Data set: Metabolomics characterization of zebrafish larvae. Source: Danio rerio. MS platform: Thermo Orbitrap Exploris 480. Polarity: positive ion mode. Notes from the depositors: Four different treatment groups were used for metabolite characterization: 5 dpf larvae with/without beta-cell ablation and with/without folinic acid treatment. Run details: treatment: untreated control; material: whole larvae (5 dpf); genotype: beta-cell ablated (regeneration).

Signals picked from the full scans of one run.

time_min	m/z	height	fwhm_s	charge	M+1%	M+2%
7.42	276.119	8.1e5	5	-	-	-
7.43	98.071	2.0e6	4	-	-	-
7.43	124.087	1.5e6	3	-	-	-
7.43	259.129	1.2e6	6	1	25	-
7.43	235.092	9.3e5	5	1	12	-
7.46	692.166	5.6e6	5	1	2	-
7.46	664.117	4.8e6	5	1	26	6
7.46	110.027	4.0e6	3	-	-	-
7.46	219.134	3.6e6	4	1	9	-
7.46	691.164	2.4e6	5	-	-	-
7.46	219.098	1.7e6	4	1	8	-
7.46	242.122	1.5e6	3	-	-	-
7.46	243.026	1.5e6	5	1	5	-
7.46	176.128	1.1e6	5	1	6	-
7.46	114.066	9.6e5	7	-	-	-
7.47	204.134	1.8e7	9	1	9	-
7.47	508.003	1.6e7	5	1	12	3
7.47	203.139	3.2e6	4	1	3	50
7.47	523.022	1.9e6	5	-	-	-
7.47	161.092	1.6e6	3	-	-	-
7.47	529.972	1.3e6	4	1	28	17
7.47	261.037	1.3e6	5	1	7	-
7.47	225.016	1.1e6	3	-	-	-
7.47	627.950	8.9e5	4	1	21	16
7.47	278.064	8.2e5	4	1	30	-
7.48	277.097	3.3e6	4	1	8	6
7.48	165.051	2.5e6	13	1	9	15
7.48	362.156	1.7e6	5	1	13	-
7.48	215.139	1.2e6	5	1	13	-
7.48	146.081	9.2e5	4	-	-	-
7.49	132.077	5.3e7	2	-	-	-
7.49	205.082	2.2e6	4	1	8	-
7.50	613.159	8.5e6	3	1	25	11
7.50	639.209	6.8e6	4	1	5	10
7.50	626.184	2.7e6	4	1	14	10
7.50	638.206	2.7e6	3	-	-	-
7.50	273.048	1.5e6	5	1	6	-
7.50	637.203	9.5e5	3	-	-	-
7.50	246.091	8.5e5	10	-	-	-
7.51	98.071	3.6e6	4	1	4	-
7.51	277.139	3.2e6	5	1	12	-
7.51	484.976	1.2e6	7	1	10	-
7.51	155.081	9.6e5	6	1	8	-
7.53	90.055	1.3e7	6	1	3	1
7.53	94.062	1.2e7	6	-	-	-
7.54	132.077	1.0e8	5	1	5	-
7.54	263.146	8.0e6	4	1	9	-
7.54	133.074	1.0e6	6	-	-	-
7.55	162.112	7.3e7	5	1	7	1
7.55	175.108	7.2e6	7	1	8	-
7.55	169.106	4.9e6	4	-	-	-
7.55	888.147	1.2e6	4	-	-	-
7.55	124.087	1.0e6	3	-	-	-
7.55	887.916	9.1e5	4	-	-	-
7.55	888.224	8.7e5	5	-	-	-
7.55	888.070	8.1e5	5	-	-	-
7.58	289.139	1.6e7	6	1	12	1
7.60	245.113	5.6e7	5	1	11	1
7.60	104.071	8.3e6	2	-	-	-
7.60	142.026	5.4e6	6	1	2	-
7.60	87.044	1.1e6	2	-	-	-
7.63	120.066	1.1e7	7	1	5	1
7.63	81.045	9.3e5	7	-	-	-
7.64	104.071	1.8e7	3	1	5	-
7.64	87.044	2.5e6	3	1	4	-
7.64	86.060	2.0e6	4	1	5	-
7.64	125.076	8.0e5	6	-	-	-
7.65	258.110	1.8e8	4	1	9	1
7.65	76.039	3.7e6	5	1	3	-
7.65	515.213	2.5e6	3	1	19	5
7.65	229.155	2.5e6	5	1	12	-
7.65	182.110	2.4e6	4	-	-	-
7.65	280.092	1.7e6	4	1	11	-
7.65	441.111	1.1e6	4	1	27	-
7.65	102.055	9.0e5	7	-	-	-
7.66	184.125	7.9e6	3	-	-	-
7.66	166.053	1.5e6	4	1	7	-
7.66	84.044	1.2e6	2	-	-	-
7.66	183.122	1.1e6	3	-	-	-
7.67	98.071	7.2e6	3	-	-	-
7.69	147.076	8.2e7	6	1	6	1
7.69	84.044	2.3e6	3	1	4	-
7.71	101.071	9.2e5	7	1	5	-
7.72	106.050	8.9e5	2	-	-	-
7.73	184.073	5.3e7	6	1	5	1
7.73	130.050	1.7e7	7	1	5	1
7.73	216.063	6.1e6	4	1	6	1
7.73	154.087	5.9e6	7	-	-	-
7.73	84.044	2.2e6	3	1	5	-
7.73	367.139	2.0e6	4	1	11	-
7.73	427.095	1.4e6	6	1	14	9
7.73	334.118	9.0e5	7	-	-	-
7.73	136.064	8.6e5	6	-	-	-
7.74	146.118	1.4e7	5	1	7	-
7.74	241.155	2.3e6	5	1	11	-
7.74	257.154	1.1e6	5	-	-	-
7.75	98.071	9.8e6	2	-	-	-
7.75	190.144	3.5e6	10	-	-	-
7.75	124.087	3.3e6	3	-	-	-
7.75	81.045	8.8e5	16	-	-	-
7.76	446.138	1.3e6	5	1	24	-
7.77	106.050	7.3e6	5	1	4	-
7.77	261.108	1.1e6	4	1	14	-
7.78	160.133	1.0e7	5	1	8	-
7.78	133.061	4.4e6	8	1	4	1
7.78	176.103	3.6e6	6	1	7	2
7.78	159.076	1.4e6	5	1	6	-
7.78	278.112	1.2e6	7	-	-	-
7.81	344.134	8.1e5	6	1	17	-
7.84	147.022	1.8e6	6	-	-	-
7.89	147.022	1.8e6	4	1	5	5
7.90	360.150	1.7e6	5	1	13	-
7.90	365.106	1.3e6	6	1	15	4
7.90	343.124	1.1e6	5	1	13	3
7.91	85.076	9.1e5	12	1	4	-
7.94	229.118	8.3e5	8	1	11	-
7.98	276.155	1.4e6	6	1	12	1
7.98	372.190	7.9e5	6	-	-	-
7.99	156.077	1.4e7	25	-	-	-
8.02	288.203	2.0e6	6	1	12	-
8.03	290.146	1.2e6	6	1	9	-
8.03	157.080	9.4e5	25	-	-	-
8.04	262.140	2.0e6	6	1	11	1
8.06	124.087	1.2e6	13	-	-	-
8.12	104.107	2.8e7	4	1	0	-
8.16	105.110	1.6e6	13	1	4	-
8.21	247.111	3.2e6	7	-	-	-
8.22	223.075	5.3e6	7	1	7	4
8.23	200.120	6.4e6	6	-	-	-
8.26	274.187	9.4e5	6	1	12	-
8.48	120.102	3.1e6	16	1	5	-
8.48	102.091	1.2e6	10	1	5	-
8.56	244.214	4.2e6	11	1	0	-
8.56	243.211	8.9e5	11	-	-	-
8.63	122.081	1.8e6	8	1	4	-
8.75	139.132	6.6e6	10	1	0	-
8.80	124.087	1.5e6	15	1	6	-
9.04	138.938	1.3e6	3	-	-	-
9.04	122.925	9.2e5	3	-	-	-
9.09	94.930	1.9e6	6	-	-	-
9.10	136.940	3.3e7	3	1	2	-
9.11	109.917	1.1e6	3	-	-	-
9.12	626.825	1.5e7	8	1	14	-
9.12	724.802	3.8e6	8	1	17	-
9.12	98.071	3.6e6	4	-	-	-
9.12	614.809	2.2e6	8	-	-	-
9.12	822.780	2.0e6	6	1	20	67
9.12	630.824	1.6e6	8	-	-	-
9.12	808.764	9.2e5	8	-	-	-
9.12	629.828	8.6e5	8	-	-	-
9.13	124.087	1.5e6	5	1	8	-
9.17	94.930	1.6e6	4	-	-	-
9.17	710.787	1.3e6	8	1	17	62
9.18	234.917	1.0e8	5	1	4	22
9.18	332.894	8.5e7	5	1	7	28
9.18	136.940	6.6e7	4	1	2	15
9.18	430.871	2.2e7	5	1	8	37
9.18	528.848	1.7e7	5	1	11	43
9.18	318.879	1.7e7	7	1	5	26
9.18	220.902	1.0e7	5	1	4	21
9.18	628.825	6.6e6	5	-	-	-
9.18	122.925	6.3e6	4	-	-	-
9.18	514.833	4.5e6	8	-	-	-
9.18	416.856	4.2e6	7	1	7	34
9.18	612.810	4.2e6	8	1	13	-
9.18	336.890	2.5e6	5	1	9	-
9.18	726.801	2.2e6	8	-	-	-
9.18	516.831	1.9e6	8	1	10	17
9.18	290.884	1.8e6	6	1	5	30
9.18	119.925	1.7e6	3	-	-	-
9.18	238.913	1.5e6	5	-	-	-
9.18	304.863	1.3e6	10	-	-	-
9.18	414.897	1.3e6	5	1	9	-
9.18	532.846	1.2e6	8	1	14	10
9.18	372.829	1.1e6	6	1	7	-
9.18	434.867	1.1e6	8	1	9	8
9.18	124.923	8.0e5	4	-	-	-
9.23	98.071	3.7e6	7	-	-	-
9.27	122.925	4.5e6	3	-	-	-
9.27	94.930	2.8e6	4	-	-	-
9.29	176.875	7.2e6	7	1	1	21
9.29	124.087	3.4e6	3	1	6	-
9.29	212.852	8.0e5	7	-	-	-
9.33	136.940	2.4e7	4	-	-	-
9.33	94.930	2.7e6	5	-	-	-
9.33	122.925	2.4e6	5	-	-	-
9.38	316.920	2.8e6	6	1	6	22
9.40	160.901	1.7e6	4	-	-	-
9.41	218.943	5.3e6	6	1	4	16
9.41	300.946	3.9e6	5	1	7	14
9.41	144.927	1.1e6	3	-	-	-
9.41	286.931	8.9e5	6	1	5	15
9.41	398.923	8.2e5	4	1	9	24
9.42	104.992	8.7e6	3	-	-	-
9.42	120.966	2.2e6	3	-	-	-
9.42	382.950	1.6e6	6	-	-	-
9.45	284.972	1.5e7	6	1	7	7
9.45	202.969	8.7e6	11	1	4	8
9.45	366.976	5.4e6	9	1	10	6
9.45	448.979	3.5e6	8	-	-	-
